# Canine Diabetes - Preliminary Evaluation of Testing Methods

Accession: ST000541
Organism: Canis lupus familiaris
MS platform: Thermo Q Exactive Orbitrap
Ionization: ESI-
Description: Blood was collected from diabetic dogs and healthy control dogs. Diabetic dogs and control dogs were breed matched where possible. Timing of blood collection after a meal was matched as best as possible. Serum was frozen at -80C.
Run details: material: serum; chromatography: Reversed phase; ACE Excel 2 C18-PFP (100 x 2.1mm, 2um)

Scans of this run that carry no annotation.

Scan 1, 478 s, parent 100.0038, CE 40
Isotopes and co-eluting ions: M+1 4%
{"m_z": [72.9927, 100.0036],
 "rel_int": [999, 504]}

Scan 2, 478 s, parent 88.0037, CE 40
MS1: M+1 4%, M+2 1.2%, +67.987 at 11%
{"m_z": [51.5807, 60.9925, 88.0037],
 "rel_int": [47, 999, 441]}

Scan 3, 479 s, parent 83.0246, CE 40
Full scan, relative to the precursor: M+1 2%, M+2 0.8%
{"m_z": [68.0008, 83.0247],
 "rel_int": [22, 999]}

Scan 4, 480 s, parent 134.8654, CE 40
{"m_z": [53.8219, 112.9934, 117.6727, 134.8657],
 "rel_int": [14, 14, 15, 999]}

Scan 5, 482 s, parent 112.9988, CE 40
{"m_z": [68.9952, 84.9904],
 "rel_int": [999, 10]}

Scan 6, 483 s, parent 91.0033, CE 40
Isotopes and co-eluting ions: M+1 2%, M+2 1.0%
{"m_z": [59.7470, 65.0138, 72.1705, 76.1486],
 "rel_int": [858, 955, 841, 999]}

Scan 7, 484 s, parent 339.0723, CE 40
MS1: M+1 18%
{"m_z": [77.8813, 92.0808, 119.0509, 141.0825, 159.9692, 210.8452],
 "rel_int": [637, 999, 920, 708, 712, 694]}

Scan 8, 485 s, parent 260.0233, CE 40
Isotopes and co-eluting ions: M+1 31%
{"m_z": [79.9573, 92.0501, 102.9484, 120.0458, 135.0457, 137.1400, 140.8836, 148.0406, 164.0341, 165.0435, 180.0126, 180.0669, 240.9618, 260.0251],
 "rel_int": [766, 122, 126, 162, 206, 116, 137, 146, 136, 416, 147, 999, 106, 481]}

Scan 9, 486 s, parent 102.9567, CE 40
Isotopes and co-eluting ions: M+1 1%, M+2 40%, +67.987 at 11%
{"m_z": [57.0338, 59.0132, 74.9615, 78.8843],
 "rel_int": [81, 999, 286, 63]}

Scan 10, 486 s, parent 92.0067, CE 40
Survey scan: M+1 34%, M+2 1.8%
{"m_z": [65.0139],
 "rel_int": [999]}

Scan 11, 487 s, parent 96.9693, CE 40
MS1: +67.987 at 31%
{"m_z": [78.9585, 96.9694],
 "rel_int": [999, 175]}

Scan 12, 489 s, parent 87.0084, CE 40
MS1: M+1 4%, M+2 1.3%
{"m_z": [55.8518, 66.3943, 69.9896, 87.0084],
 "rel_int": [72, 60, 65, 999]}

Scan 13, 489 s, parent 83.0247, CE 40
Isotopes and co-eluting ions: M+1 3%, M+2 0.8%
{"m_z": [68.0010, 83.0247],
 "rel_int": [10, 999]}

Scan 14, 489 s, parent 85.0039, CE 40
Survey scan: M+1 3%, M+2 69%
{"m_z": [57.9927, 85.0039],
 "rel_int": [54, 999]}

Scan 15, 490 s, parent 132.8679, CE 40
{"m_z": [71.0133, 92.0872, 96.9694, 99.9676, 132.8680],
 "rel_int": [21, 25, 42, 20, 999]}

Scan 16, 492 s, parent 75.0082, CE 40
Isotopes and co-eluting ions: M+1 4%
{"m_z": [63.3699, 72.9925, 75.0082],
 "rel_int": [27, 53, 999]}

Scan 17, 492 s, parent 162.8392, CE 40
{"m_z": [75.0270, 79.9568, 83.0501, 118.9929, 162.8389],
 "rel_int": [999, 19, 14, 85, 357]}

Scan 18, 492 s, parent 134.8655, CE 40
{"m_z": [120.0433, 124.9093, 134.8656],
 "rel_int": [15, 16, 999]}

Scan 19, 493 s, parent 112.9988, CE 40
{"m_z": [68.9952, 84.9904, 112.9995],
 "rel_int": [999, 11, 10]}

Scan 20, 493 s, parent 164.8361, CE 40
{"m_z": [136.9326, 164.8359],
 "rel_int": [207, 999]}

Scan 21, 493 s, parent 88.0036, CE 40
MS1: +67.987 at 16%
{"m_z": [56.6892, 60.9923, 82.8102, 88.0036],
 "rel_int": [60, 999, 71, 519]}

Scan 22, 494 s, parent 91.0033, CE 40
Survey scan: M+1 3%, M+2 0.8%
{"m_z": [56.2525, 56.8738],
 "rel_int": [896, 999]}

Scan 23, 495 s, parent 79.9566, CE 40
{"m_z": [51.3366, 74.2458, 79.9568],
 "rel_int": [14, 12, 999]}

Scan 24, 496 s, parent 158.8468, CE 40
{"m_z": [102.9885, 115.0764, 126.0240, 130.9836, 158.8470],
 "rel_int": [730, 58, 53, 704, 999]}

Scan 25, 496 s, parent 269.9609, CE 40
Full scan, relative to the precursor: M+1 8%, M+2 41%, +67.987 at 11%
{"m_z": [63.0615, 71.9687, 79.9569, 80.9649, 92.0504, 132.0457, 138.1427, 212.0025],
 "rel_int": [19, 22, 999, 481, 24, 233, 19, 914]}

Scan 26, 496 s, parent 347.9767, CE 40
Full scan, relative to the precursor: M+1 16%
{"m_z": [79.9569, 80.9648, 91.0558, 102.9471, 120.9574, 131.0379, 132.0461, 138.0862, 212.0023],
 "rel_int": [707, 445, 28, 45, 40, 63, 234, 33, 999]}

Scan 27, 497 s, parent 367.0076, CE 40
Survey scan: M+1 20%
{"m_z": [63.9786, 75.0270, 79.9571, 80.9648, 102.9476, 149.0613, 150.0689, 151.0762, 231.0335, 253.0148, 288.0751, 290.2716, 302.8015],
 "rel_int": [111, 117, 631, 262, 129, 231, 548, 249, 999, 122, 130, 118, 127]}

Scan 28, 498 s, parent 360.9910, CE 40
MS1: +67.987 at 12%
{"m_z": [66.0247, 75.0352, 79.9568, 80.9650, 164.9174, 183.0194, 231.0339, 274.7984],
 "rel_int": [382, 388, 529, 564, 594, 418, 999, 402]}

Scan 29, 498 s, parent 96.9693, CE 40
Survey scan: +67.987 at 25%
{"m_z": [78.9585, 96.9691],
 "rel_int": [999, 176]}

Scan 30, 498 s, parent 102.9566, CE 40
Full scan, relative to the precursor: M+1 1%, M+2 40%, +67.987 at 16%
{"m_z": [59.0131, 61.9880, 74.9615, 75.0035],
 "rel_int": [999, 61, 88, 90]}

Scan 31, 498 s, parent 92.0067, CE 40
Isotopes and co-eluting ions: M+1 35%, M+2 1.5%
{"m_z": [65.0139, 65.9977],
 "rel_int": [999, 15]}

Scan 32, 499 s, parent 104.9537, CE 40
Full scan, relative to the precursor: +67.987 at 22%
{"m_z": [92.0871],
 "rel_int": [999]}

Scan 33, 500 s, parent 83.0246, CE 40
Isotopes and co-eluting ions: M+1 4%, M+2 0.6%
{"m_z": [68.0013, 83.0247],
 "rel_int": [9, 999]}

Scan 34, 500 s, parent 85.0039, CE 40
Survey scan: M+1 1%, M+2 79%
{"m_z": [57.9927, 85.0039],
 "rel_int": [57, 999]}

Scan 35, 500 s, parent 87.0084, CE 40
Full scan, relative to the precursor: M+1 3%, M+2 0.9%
{"m_z": [59.0134, 61.3593, 72.9606, 75.3576, 81.2884, 87.0083],
 "rel_int": [60, 53, 54, 51, 54, 999]}

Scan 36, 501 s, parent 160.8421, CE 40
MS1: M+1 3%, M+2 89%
{"m_z": [59.0130, 61.0758, 71.0134, 73.0290, 92.9278, 144.1750, 160.8424],
 "rel_int": [47, 29, 31, 151, 42, 36, 999]}

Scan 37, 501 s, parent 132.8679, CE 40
{"m_z": [56.0553, 78.9588, 96.9695, 132.8680],
 "rel_int": [20, 40, 99, 999]}

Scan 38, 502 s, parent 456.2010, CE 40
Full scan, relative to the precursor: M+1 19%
{"m_z": [171.1030, 203.8378, 222.9395, 229.1106, 301.2796],
 "rel_int": [999, 107, 103, 114, 107]}

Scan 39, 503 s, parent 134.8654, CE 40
{"m_z": [53.9099, 54.8947, 79.9574, 134.8657],
 "rel_int": [16, 17, 20, 999]}

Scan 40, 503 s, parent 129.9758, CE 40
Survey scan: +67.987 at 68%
{"m_z": [61.9878, 86.9664, 125.1626],
 "rel_int": [999, 26, 26]}

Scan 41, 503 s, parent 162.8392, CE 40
{"m_z": [75.0271, 91.0548, 118.9928, 121.0519, 162.8391],
 "rel_int": [171, 57, 393, 62, 999]}

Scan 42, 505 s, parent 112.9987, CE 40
{"m_z": [68.9952, 84.9905],
 "rel_int": [999, 21]}

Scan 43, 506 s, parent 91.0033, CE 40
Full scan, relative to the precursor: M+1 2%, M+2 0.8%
{"m_z": [56.1207, 58.9371, 70.2838],
 "rel_int": [952, 970, 999]}

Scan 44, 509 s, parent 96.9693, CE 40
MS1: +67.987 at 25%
{"m_z": [78.9585, 96.9691],
 "rel_int": [999, 172]}

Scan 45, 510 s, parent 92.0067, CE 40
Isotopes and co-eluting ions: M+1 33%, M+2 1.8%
{"m_z": [61.9738, 65.0139],
 "rel_int": [18, 999]}

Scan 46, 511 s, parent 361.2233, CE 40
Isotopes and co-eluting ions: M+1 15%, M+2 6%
{"m_z": [87.0446, 143.9611, 169.9772, 173.8482, 197.9718, 201.1136, 241.9616, 361.2245],
 "rel_int": [144, 285, 468, 77, 999, 167, 507, 903]}

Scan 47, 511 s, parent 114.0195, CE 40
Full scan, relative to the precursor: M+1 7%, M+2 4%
{"m_z": [68.9952, 69.9984, 71.0134, 72.0087, 114.0195],
 "rel_int": [999, 42, 59, 24, 25]}

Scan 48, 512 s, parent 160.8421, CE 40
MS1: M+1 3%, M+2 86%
{"m_z": [59.0132, 71.0135, 73.0289, 85.0287, 104.9861, 131.9842, 132.9812, 160.8423],
 "rel_int": [27, 14, 43, 13, 44, 16, 23, 999]}

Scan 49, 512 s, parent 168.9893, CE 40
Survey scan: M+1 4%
{"m_z": [92.0871, 124.8849, 140.9258, 152.1902, 168.9897],
 "rel_int": [92, 98, 112, 92, 999]}

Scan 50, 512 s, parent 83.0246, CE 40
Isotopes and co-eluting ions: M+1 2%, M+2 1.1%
{"m_z": [68.0010, 73.0044, 83.0247],
 "rel_int": [11, 5, 999]}

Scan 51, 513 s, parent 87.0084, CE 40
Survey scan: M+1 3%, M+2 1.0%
{"m_z": [74.3557, 87.0083],
 "rel_int": [60, 999]}

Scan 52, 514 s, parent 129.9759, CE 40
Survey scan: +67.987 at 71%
{"m_z": [50.9336, 61.9877, 115.1530],
 "rel_int": [31, 999, 37]}

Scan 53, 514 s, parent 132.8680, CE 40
{"m_z": [70.9378, 78.9588, 91.9324, 96.9699, 132.8680],
 "rel_int": [15, 19, 19, 30, 999]}

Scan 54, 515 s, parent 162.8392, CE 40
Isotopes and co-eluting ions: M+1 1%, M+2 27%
{"m_z": [65.9658, 75.0271, 118.9931, 148.8603, 162.8391],
 "rel_int": [38, 50, 457, 41, 999]}

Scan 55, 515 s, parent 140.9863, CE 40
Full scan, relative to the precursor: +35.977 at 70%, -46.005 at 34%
{"m_z": [63.3164, 76.0681, 83.0249, 97.4961, 108.1515, 128.2891],
 "rel_int": [497, 555, 999, 524, 515, 596]}

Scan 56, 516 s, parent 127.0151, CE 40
{"m_z": [82.9461, 82.9892],
 "rel_int": [731, 999]}

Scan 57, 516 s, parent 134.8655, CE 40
{"m_z": [53.9037, 65.0142, 134.8653],
 "rel_int": [24, 17, 999]}

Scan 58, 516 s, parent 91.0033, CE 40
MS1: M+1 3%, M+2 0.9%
{"m_z": [60.0019, 75.0391, 81.9865],
 "rel_int": [965, 966, 999]}

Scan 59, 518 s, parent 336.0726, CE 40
{"m_z": [76.1789, 97.1545, 98.9204, 100.5689, 104.4773, 106.3823, 125.4097, 125.5280, 155.8585, 266.7181],
 "rel_int": [977, 993, 901, 782, 886, 864, 936, 999, 927, 985]}

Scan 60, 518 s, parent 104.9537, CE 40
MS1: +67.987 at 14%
{"m_z": [56.0781, 77.5669, 81.5252, 82.7381, 100.1941],
 "rel_int": [852, 889, 959, 999, 906]}

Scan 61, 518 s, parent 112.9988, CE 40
{"m_z": [68.9952, 84.9904],
 "rel_int": [999, 19]}

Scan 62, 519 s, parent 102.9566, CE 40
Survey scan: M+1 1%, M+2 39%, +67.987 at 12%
{"m_z": [59.0133, 59.9304, 74.9615, 75.0085],
 "rel_int": [999, 65, 305, 76]}

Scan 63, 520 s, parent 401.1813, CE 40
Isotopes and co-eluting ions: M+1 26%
{"m_z": [75.0082, 82.0133, 86.1000, 249.9655, 271.0986, 284.6865, 296.3459, 358.4136, 401.1813],
 "rel_int": [999, 679, 718, 759, 789, 713, 705, 832, 689]}

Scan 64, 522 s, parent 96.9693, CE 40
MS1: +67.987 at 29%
{"m_z": [78.9585, 96.9691],
 "rel_int": [999, 168]}

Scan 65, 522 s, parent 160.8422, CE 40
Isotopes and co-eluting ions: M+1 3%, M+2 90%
{"m_z": [52.0084, 59.0132, 73.0289, 85.0295, 103.9890, 104.9866, 132.9818, 160.8423],
 "rel_int": [23, 45, 54, 41, 26, 49, 47, 999]}

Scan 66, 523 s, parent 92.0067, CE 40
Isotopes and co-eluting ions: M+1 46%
{"m_z": [65.0140, 82.0817, 88.8782],
 "rel_int": [999, 19, 17]}

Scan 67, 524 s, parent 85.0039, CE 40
{"m_z": [57.9927, 75.0161, 85.0039],
 "rel_int": [57, 12, 999]}

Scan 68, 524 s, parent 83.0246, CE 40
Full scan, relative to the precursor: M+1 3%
{"m_z": [53.9925, 68.0011, 83.0247],
 "rel_int": [6, 15, 999]}

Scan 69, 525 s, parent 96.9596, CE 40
{"m_z": [78.9585, 79.9567, 96.9600],
 "rel_int": [999, 27, 671]}

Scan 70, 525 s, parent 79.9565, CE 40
{"m_z": [54.6011, 78.4304, 79.9569],
 "rel_int": [185, 181, 999]}

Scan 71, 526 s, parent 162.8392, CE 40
{"m_z": [50.9237, 85.0875, 118.9931, 162.8391],
 "rel_int": [11, 14, 96, 999]}

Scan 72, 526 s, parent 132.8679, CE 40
{"m_z": [51.9534, 84.1193, 96.9696, 132.8680],
 "rel_int": [18, 20, 40, 999]}

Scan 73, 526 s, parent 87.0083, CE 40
{"m_z": [52.4186, 52.8425, 65.9312, 68.4086, 69.5134, 76.8717, 87.0083],
 "rel_int": [52, 59, 57, 56, 51, 54, 999]}

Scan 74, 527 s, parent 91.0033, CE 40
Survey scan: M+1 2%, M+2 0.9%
{"m_z": [53.7774, 55.7120, 55.8204, 59.8126, 65.0137],
 "rel_int": [601, 649, 511, 536, 999]}

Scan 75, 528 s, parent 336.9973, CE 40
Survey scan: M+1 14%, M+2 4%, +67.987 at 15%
{"m_z": [69.8908, 79.9569, 96.9599, 147.0169, 151.0415, 201.0229, 320.8866],
 "rel_int": [44, 46, 999, 43, 47, 388, 48]}

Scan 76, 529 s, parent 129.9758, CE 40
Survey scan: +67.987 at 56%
{"m_z": [61.9878, 69.7007, 125.4575],
 "rel_int": [999, 41, 43]}

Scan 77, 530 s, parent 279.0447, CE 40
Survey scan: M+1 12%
{"m_z": [79.9570, 80.9650, 158.0787, 193.0261, 259.2135, 279.0457],
 "rel_int": [999, 510, 388, 366, 412, 811]}

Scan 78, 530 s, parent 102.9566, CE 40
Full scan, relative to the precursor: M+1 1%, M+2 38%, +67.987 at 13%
{"m_z": [57.8650, 58.2202, 59.0131, 61.9877, 74.4607, 74.9613],
 "rel_int": [73, 76, 999, 134, 73, 341]}

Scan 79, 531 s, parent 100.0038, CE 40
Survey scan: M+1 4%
{"m_z": [72.9928, 100.0037],
 "rel_int": [269, 999]}

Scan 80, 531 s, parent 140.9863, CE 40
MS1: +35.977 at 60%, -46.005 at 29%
{"m_z": [53.5726, 57.7753, 62.3683, 62.5893, 67.7016, 75.2071, 82.9537, 83.0249, 110.8966, 118.6737],
 "rel_int": [569, 519, 525, 517, 530, 598, 999, 921, 540, 618]}

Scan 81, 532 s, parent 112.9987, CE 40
{"m_z": [68.9952, 84.9905],
 "rel_int": [999, 15]}

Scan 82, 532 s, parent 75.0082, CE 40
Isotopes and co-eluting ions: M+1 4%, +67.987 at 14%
{"m_z": [58.0377, 73.4540, 75.0083],
 "rel_int": [25, 29, 999]}

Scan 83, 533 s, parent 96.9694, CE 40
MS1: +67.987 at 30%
{"m_z": [78.9585, 96.9694],
 "rel_int": [999, 158]}

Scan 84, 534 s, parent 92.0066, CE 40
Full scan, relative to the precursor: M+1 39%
{"m_z": [60.8861, 65.0139],
 "rel_int": [14, 999]}

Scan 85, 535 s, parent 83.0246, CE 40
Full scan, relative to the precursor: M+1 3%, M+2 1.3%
{"m_z": [66.9584, 68.0008, 83.0247],
 "rel_int": [11, 9, 999]}

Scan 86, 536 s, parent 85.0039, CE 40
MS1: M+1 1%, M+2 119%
{"m_z": [57.9927, 59.3378, 68.5345, 71.5914, 85.0039],
 "rel_int": [28, 16, 14, 17, 999]}

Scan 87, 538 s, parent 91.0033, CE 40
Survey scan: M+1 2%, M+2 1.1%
{"m_z": [57.3389, 57.6094, 58.1210, 65.0141, 68.8728, 71.7182],
 "rel_int": [577, 726, 593, 999, 631, 632]}

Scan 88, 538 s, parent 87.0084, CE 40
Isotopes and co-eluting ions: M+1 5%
{"m_z": [50.6525, 59.0129, 66.8122, 73.5581, 75.0773, 75.3934, 87.0083],
 "rel_int": [61, 72, 60, 72, 77, 69, 999]}

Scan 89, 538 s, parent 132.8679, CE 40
{"m_z": [78.9585, 91.7922, 96.9694, 132.8680],
 "rel_int": [20, 18, 40, 999]}

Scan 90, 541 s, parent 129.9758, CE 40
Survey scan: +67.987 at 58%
{"m_z": [61.9878, 62.5827, 90.4745, 115.7107, 118.7256, 121.0912],
 "rel_int": [999, 30, 27, 26, 25, 29]}

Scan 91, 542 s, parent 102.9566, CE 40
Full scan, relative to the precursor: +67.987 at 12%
{"m_z": [59.0131, 61.9877, 74.9613, 75.0081],
 "rel_int": [999, 98, 304, 72]}
